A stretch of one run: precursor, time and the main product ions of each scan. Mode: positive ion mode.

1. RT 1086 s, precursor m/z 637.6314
287.1732 ... 132
301.0292 ... 294
301.2076 ... 256
302.2468 ... 139
303.2152 ... 340
304.2141 ... 198
313.2343 ... 245
335.2285 ... 497
337.2570 ... 999
339.3017 ... 483
340.3238 ... 211
341.4048 ... 349
357.1884 ... 992
358.2023 ... 312
359.2590 ... 853
493.7721 ... 145
504.3205 ... 277
505.3349 ... 132
523.2411 ... 183
601.6128 ... 365
602.1276 ... 225
602.4520 ... 168
603.6141 ... 204
614.5846 ... 134
615.5541 ... 173
617.5730 ... 374
618.3765 ... 192
627.7120 ... 163

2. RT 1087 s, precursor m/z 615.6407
227.1143 ... 54
337.2327 ... 125
339.3546 ... 75
385.3126 ... 62
389.3354 ... 55
417.2957 ... 52
449.3139 ... 52
461.3359 ... 59
463.3033 ... 66
489.3957 ... 92
491.3684 ... 73
492.3441 ... 65
499.3456 ... 77
503.3393 ... 102
504.3835 ... 54
505.4174 ... 129
517.4015 ... 79
523.4935 ... 288
524.4297 ... 160
531.4406 ... 92
541.4246 ... 161
542.4514 ... 110
545.3920 ... 129
559.4147 ... 79
569.3167 ... 57
597.4302 ... 999
598.4131 ... 377
599.3765 ... 117

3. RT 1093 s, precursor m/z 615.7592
203.0746 ... 57
227.1423 ... 63
255.2101 ... 66
285.2606 ... 73
317.2312 ... 72
335.2571 ... 66
337.2396 ... 156
339.1912 ... 62
385.3002 ... 94
403.3608 ... 73
421.3093 ... 62
463.2938 ... 76
491.2894 ... 80
503.3295 ... 76
505.3417 ... 159
506.3719 ... 62
523.4457 ... 224
531.3263 ... 90
533.4393 ... 74
541.4150 ... 221
542.4542 ... 65
545.3613 ... 68
559.4349 ... 106
579.4421 ... 130
580.4329 ... 60
597.4537 ... 999
598.4393 ... 341
599.5182 ... 97

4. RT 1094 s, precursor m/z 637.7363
225.2718 ... 140
237.0843 ... 138
301.1415 ... 424
302.2529 ... 158
303.2035 ... 196
335.2659 ... 127
337.2118 ... 515
339.2444 ... 185
341.2752 ... 164
357.1963 ... 999
358.2462 ... 230
359.2180 ... 979
360.3460 ... 153
430.9593 ... 135
432.4279 ... 146
540.1100 ... 189
563.9910 ... 170
577.1585 ... 193
586.1156 ... 148
590.7064 ... 205
596.9680 ... 186
601.5604 ... 130
606.5848 ... 181
607.6165 ... 135
618.3995 ... 371
618.9956 ... 230
619.4705 ... 299
621.5674 ... 138

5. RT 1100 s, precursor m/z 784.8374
529.1793 ... 194
566.3046 ... 250
599.4698 ... 385
638.5557 ... 199
640.8368 ... 184
643.4559 ... 999
643.6377 ... 275
644.5063 ... 528
685.5395 ... 302
703.3596 ... 245
716.6211 ... 185
720.0510 ... 187
721.5117 ... 251
725.5505 ... 193
736.3071 ... 334
736.6428 ... 194
738.2704 ... 340
742.7479 ... 346
759.0527 ... 253
759.8682 ... 258
763.3040 ... 248
764.0438 ... 227
764.6233 ... 300
766.3012 ... 197
766.7671 ... 210
767.5917 ... 276
778.5930 ... 193
779.6926 ... 319

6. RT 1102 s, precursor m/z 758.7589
429.1620 ... 64
502.3469 ... 66
573.5236 ... 68
576.5618 ... 144
577.3258 ... 63
594.3785 ... 76
601.4616 ... 117
617.4995 ... 103
664.3578 ... 534
665.3724 ... 404
666.3915 ... 118
669.2725 ... 60
690.8698 ... 52
695.2228 ... 55
708.7104 ... 53
710.3399 ... 270
711.1039 ... 55
711.3747 ... 80
711.5501 ... 71
711.8492 ... 72
715.6315 ... 60
716.2746 ... 78
737.7791 ... 67
738.5445 ... 999
739.4638 ... 387
739.6543 ... 234
740.6617 ... 179
746.9744 ... 71

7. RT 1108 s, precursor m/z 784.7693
504.3726 ... 290
535.2408 ... 272
599.4597 ... 425
637.3162 ... 320
643.5474 ... 398
659.8976 ... 366
684.4919 ... 306
691.1799 ... 343
702.0248 ... 345
705.5177 ... 283
718.2836 ... 294
722.4504 ... 475
724.8969 ... 295
726.0705 ... 439
738.5297 ... 999
740.3396 ... 411
746.3964 ... 330
748.6591 ... 285
759.8555 ... 340
760.4180 ... 490
761.2112 ... 283
762.6164 ... 370
764.1713 ... 825
764.7056 ... 364
765.2668 ... 330
766.5425 ... 328
768.2291 ... 355
778.6072 ... 305

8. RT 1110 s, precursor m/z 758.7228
576.4711 ... 135
577.4182 ... 88
601.4995 ... 140
602.4888 ... 73
630.6019 ... 62
658.5544 ... 72
664.1224 ... 74
664.3807 ... 521
665.3740 ... 92
666.4297 ... 79
668.2644 ... 62
678.1235 ... 58
688.2435 ... 60
697.4576 ... 76
710.2819 ... 187
710.4922 ... 129
711.4689 ... 66
713.1362 ... 92
724.9997 ... 81
726.7267 ... 62
734.7819 ... 72
738.0054 ... 66
738.5049 ... 999
738.9481 ... 61
739.4485 ... 239
739.6770 ... 124
740.3150 ... 173
747.2266 ... 76

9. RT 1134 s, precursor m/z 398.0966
199.0834 ... 227
217.0361 ... 246
239.9070 ... 904
251.1492 ... 165
252.1105 ... 168
253.1887 ... 553
254.1584 ... 231
269.9272 ... 197
271.2034 ... 538
310.1043 ... 460
320.0038 ... 451
322.0586 ... 270
327.2996 ... 164
337.1317 ... 422
338.0130 ... 491
338.2450 ... 162
350.0942 ... 256
351.0251 ... 477
352.0110 ... 182
363.2505 ... 917
364.2859 ... 232
374.0010 ... 207
374.6737 ... 175
375.3623 ... 209
378.3129 ... 999
379.2577 ... 390
381.2905 ... 240
388.0572 ... 181

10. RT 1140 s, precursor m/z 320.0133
161.8974 ... 293
190.0081 ... 152
191.9931 ... 208
215.9281 ... 70
256.2109 ... 85
272.0065 ... 108
288.0513 ... 259
290.0555 ... 999
290.8314 ... 172
291.8283 ... 339
292.9935 ... 68
294.9276 ... 137
295.8019 ... 107
296.8981 ... 123
297.7726 ... 339
300.0444 ... 107
300.9211 ... 63
301.1458 ... 87
301.9753 ... 89
308.2616 ... 105
310.7406 ... 68
317.8654 ... 217

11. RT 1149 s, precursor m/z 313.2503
103.1242 ... 276
123.1422 ... 412
124.1569 ... 293
135.1243 ... 361
137.1582 ... 530
149.0111 ... 317
152.1154 ... 217
163.0807 ... 229
173.1352 ... 238
185.0219 ... 249
185.9302 ... 268
210.1155 ... 235
219.1752 ... 988
221.0381 ... 261
237.2044 ... 999
238.9862 ... 492
255.0945 ... 241
257.1694 ... 815
265.0762 ... 279
270.1533 ... 281
271.0748 ... 224
284.9281 ... 301
285.1308 ... 387
286.1307 ... 222
293.0858 ... 319
294.2297 ... 245
296.3241 ... 359
299.9345 ... 220

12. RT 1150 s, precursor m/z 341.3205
109.1114 ... 928
111.1296 ... 313
114.9894 ... 208
123.0919 ... 576
135.0139 ... 290
137.0227 ... 410
163.1355 ... 205
247.2442 ... 253
265.2195 ... 569
267.1225 ... 332
268.1880 ... 290
285.2077 ... 999
293.1636 ... 226
294.8967 ... 348
304.0547 ... 241
312.3670 ... 358
318.0219 ... 233
319.1475 ... 286
319.8970 ... 526
321.9316 ... 208
322.2517 ... 396
322.6644 ... 364
323.1378 ... 481
324.2191 ... 382
324.7519 ... 344
328.0218 ... 216
329.2960 ... 212
339.3032 ... 237

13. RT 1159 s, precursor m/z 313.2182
100.9907 ... 222
106.9906 ... 266
109.1365 ... 999
111.0963 ... 366
123.1327 ... 674
135.1053 ... 358
163.1672 ... 390
173.0668 ... 374
177.2020 ... 242
191.8969 ... 272
237.0701 ... 326
238.8656 ... 311
239.1968 ... 253
247.1642 ... 649
249.1558 ... 287
252.2668 ... 241
253.0160 ... 283
257.1354 ... 861
265.1061 ... 570
266.1307 ... 390
282.0219 ... 217
283.1331 ... 216
285.0249 ... 370
285.2354 ... 378
290.6991 ... 350
295.2974 ... 338
296.0389 ... 227
296.3288 ... 809

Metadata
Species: Fungi
Instrument: amaZon X
Preparation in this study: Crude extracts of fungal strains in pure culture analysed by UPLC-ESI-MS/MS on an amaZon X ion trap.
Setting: root endosphere isolate
Material: crude extract of pure fungal culture
Method: UPLC-ESI-MS/MS, amaZon X
Project: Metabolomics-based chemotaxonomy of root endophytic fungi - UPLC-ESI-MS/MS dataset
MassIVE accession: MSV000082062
